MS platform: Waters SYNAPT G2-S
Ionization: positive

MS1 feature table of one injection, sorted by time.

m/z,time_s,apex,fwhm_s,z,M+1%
529.256,391,1.6e4,16,-,-
365.118,391,1.0e4,12,-,-
439.189,391,8.3e3,32,1,22
177.090,391,5.7e3,20,-,-
382.254,391,3.7e3,29,-,-
453.204,391,3.4e3,42,-,-
275.160,391,3.4e3,20,-,-
531.214,391,3.0e3,37,-,-
355.135,391,2.7e3,29,-,-
277.213,391,2.4e3,20,-,-
135.116,391,2.4e3,51,-,-
137.059,391,2.1e3,41,-,-
448.301,395,1.4e4,29,-,-
354.097,395,1.3e4,16,-,-
353.244,395,2.3e3,16,-,-
553.255,395,2.2e3,24,-,-
479.183,395,2.2e3,25,-,-
314.230,398,8.8e5,16,1,16
607.303,398,1.4e4,16,-,-
367.133,398,8.7e3,17,-,-
411.158,398,8.0e3,16,-,-
437.210,398,7.3e3,16,-,-
355.260,403,2.7e5,17,1,22
431.273,403,6.7e4,20,-,-
373.270,403,5.5e4,17,-,-
338.230,403,4.7e4,12,1,21
337.249,403,1.4e4,17,-,-
451.189,403,9.9e3,20,1,24
505.200,403,8.1e3,13,-,-
149.095,403,6.1e3,20,-,-
121.100,403,5.1e3,17,-,-
616.340,403,4.3e3,25,-,-
213.145,403,3.9e3,13,-,-
213.162,403,3.3e3,20,-,-
241.193,403,2.9e3,12,-,-
118.065,403,2.7e3,17,-,-
443.185,403,2.5e3,37,-,-
217.157,403,2.2e3,32,-,-
354.132,403,2.2e3,44,-,-
467.185,403,2.2e3,24,-,-
267.155,403,2.2e3,29,-,-
247.167,403,2.1e3,41,-,-
358.256,407,1.6e5,13,-,-
591.308,407,2.5e4,17,-,-
219.173,407,2.0e4,20,-,-
391.133,407,1.7e4,20,1,20
519.214,407,1.5e4,17,-,-
533.266,407,9.3e3,29,-,-
589.292,407,6.6e3,17,-,-
535.209,407,6.2e3,17,-,-
257.154,407,6.1e3,25,-,-
386.286,407,5.2e3,29,-,-
321.165,407,5.0e3,25,-,-
165.090,407,4.4e3,29,-,-
215.103,407,4.0e3,20,-,-
353.191,407,2.4e3,24,-,-
147.116,407,2.3e3,41,-,-
535.282,411,7.0e4,13,-,-
441.205,411,1.7e4,17,1,24
317.172,411,1.1e4,29,-,-
430.292,411,4.2e3,37,-,-
485.230,411,3.9e3,17,-,-
323.181,411,2.4e3,22,-,-
265.176,411,2.3e3,41,-,-
328.246,415,1.9e5,17,1,18
467.148,415,1.7e5,12,-,-
415.190,415,3.9e4,13,-,-
261.108,415,1.5e4,17,1,15
251.126,415,1.0e4,20,-,-
340.245,415,7.3e3,20,-,-
232.995,415,3.2e3,54,-,-
172.975,415,3.2e3,61,-,-
303.193,415,2.7e3,17,-,-
651.364,415,2.2e3,29,-,-
341.245,420,2.5e4,15,-,-
255.209,420,2.4e4,15,-,-
413.174,420,1.1e4,17,-,-
393.148,420,1.0e4,17,-,-
273.219,420,8.2e3,20,-,-
454.288,420,3.4e3,24,-,-
523.245,420,2.9e3,15,-,-
251.162,420,2.8e3,15,-,-
163.147,420,2.5e3,15,-,-
384.271,423,1.4e4,12,-,-
353.244,423,6.6e3,25,-,-
325.159,423,2.4e3,28,-,-
414.297,427,7.5e4,20,-,-
342.261,427,6.9e3,15,1,24
339.265,427,4.4e3,25,-,-
631.338,427,2.3e3,17,-,-
355.260,432,2.3e4,17,-,-
513.262,432,5.1e3,12,-,-
250.175,432,3.3e3,17,-,-
487.252,432,2.6e3,20,-,-
591.307,435,1.0e4,21,1,34
443.221,435,9.4e3,13,-,-
357.276,435,7.5e3,25,-,-
455.220,435,2.9e3,25,-,-
383.164,435,2.5e3,17,-,-
271.186,440,3.4e3,13,-,-
395.164,440,2.7e3,20,-,-
315.168,440,2.1e3,16,-,-
437.210,443,4.6e3,13,-,-
299.123,448,3.2e4,15,-,-
259.131,448,3.4e3,33,-,-
139.987,448,2.8e3,158,-,-
277.140,448,2.5e3,20,-,-
558.242,451,4.1e3,20,1,30
251.125,455,3.6e3,20,-,-
350.252,455,3.1e3,20,-,-
242.283,460,1.1e4,12,-,-
228.267,463,2.8e3,25,-,-
329.227,463,2.5e3,20,-,-
258.277,468,7.1e3,20,-,-
285.201,476,2.3e3,15,-,-
307.186,483,5.2e3,16,-,-
332.329,488,4.8e4,16,-,-
359.237,488,1.8e4,13,1,19
318.238,507,3.7e3,16,-,-
263.196,507,2.1e3,16,-,-
365.133,516,5.8e4,16,1,18
335.216,516,3.6e3,23,1,24
269.206,516,2.2e3,13,1,19
335.123,519,3.4e5,12,1,17
149.022,519,5.4e3,16,-,-
361.232,519,5.0e3,23,-,-
313.233,519,4.5e3,13,-,-
279.191,519,2.3e3,25,-,-
301.139,524,9.1e4,13,-,-
295.185,532,5.1e3,28,-,-
228.231,536,2.4e3,12,-,-
283.222,539,9.6e3,15,-,-
327.248,539,8.8e3,15,-,-
595.375,539,8.5e3,15,-,-
313.211,539,2.8e3,20,-,-
507.325,539,2.2e3,12,-,-
331.222,544,4.3e3,16,-,-
375.248,544,3.8e3,16,-,-
309.202,547,2.1e4,23,-,-
363.248,547,3.2e3,21,-,-
297.238,552,2.7e4,16,1,15
341.264,552,1.2e4,20,1,16
517.365,555,6.7e3,16,-,-
473.341,555,3.5e3,28,-,-
251.045,555,2.5e3,28,-,-
385.290,560,2.1e3,20,1,27
229.139,564,4.6e3,261,-,-
184.888,564,3.6e3,95,-,-
311.253,567,8.5e4,15,1,16
355.279,567,2.1e4,20,1,24
337.232,572,6.1e3,13,-,-
170.095,572,5.6e3,147,1,20
256.262,572,4.0e3,16,-,-
215.124,572,3.1e3,262,1,17
399.304,575,8.7e3,16,1,25
217.103,575,5.4e3,266,1,13
443.330,575,5.1e3,16,1,27
325.268,588,1.4e4,15,-,-
369.294,588,3.9e3,20,1,17
158.963,588,2.6e3,150,-,-
173.077,592,9.9e3,233,-,-
226.950,592,4.9e3,150,-,-
501.371,592,2.8e3,16,-,-
273.165,600,2.5e3,254,-,-
550.622,603,3.0e3,16,-,-
413.262,636,3.6e4,16,1,24
393.294,636,5.4e3,28,1,25
429.236,636,3.2e3,16,-,-
829.718,658,3.3e3,178,-,-
441.293,667,6.1e3,23,1,29
493.345,686,3.0e3,16,-,-
610.177,733,3.5e3,15,-,-
611.179,733,2.6e3,15,-,-
521.376,749,3.4e3,19,-,-
685.428,773,4.6e3,16,-,-
603.528,781,3.6e3,71,1,43
577.513,781,2.3e3,71,1,46
122.096,796,3.8e3,33,-,-
124.086,801,3.4e4,12,-,-
247.165,801,2.0e4,28,-,-
118.086,801,1.7e4,16,-,-
140.068,801,9.3e3,28,-,-
230.139,801,7.3e3,12,-,-
165.112,801,4.4e3,16,-,-
271.165,801,3.6e3,16,-,-
194.116,801,2.7e3,16,-,-
115.963,805,1.2e4,12,-,-
125.986,805,1.0e4,12,-,-
117.958,805,5.1e3,12,-,-
143.958,805,2.4e3,12,-,-
133.929,809,5.0e3,15,-,-
108.961,809,2.5e3,20,-,-
131.929,813,4.9e3,12,-,-
113.963,821,1.7e4,44,1,3
141.958,821,2.6e3,47,-,-
137.987,829,9.4e3,49,1,7
130.966,832,3.6e3,44,-,-
112.955,832,3.4e3,63,-,-
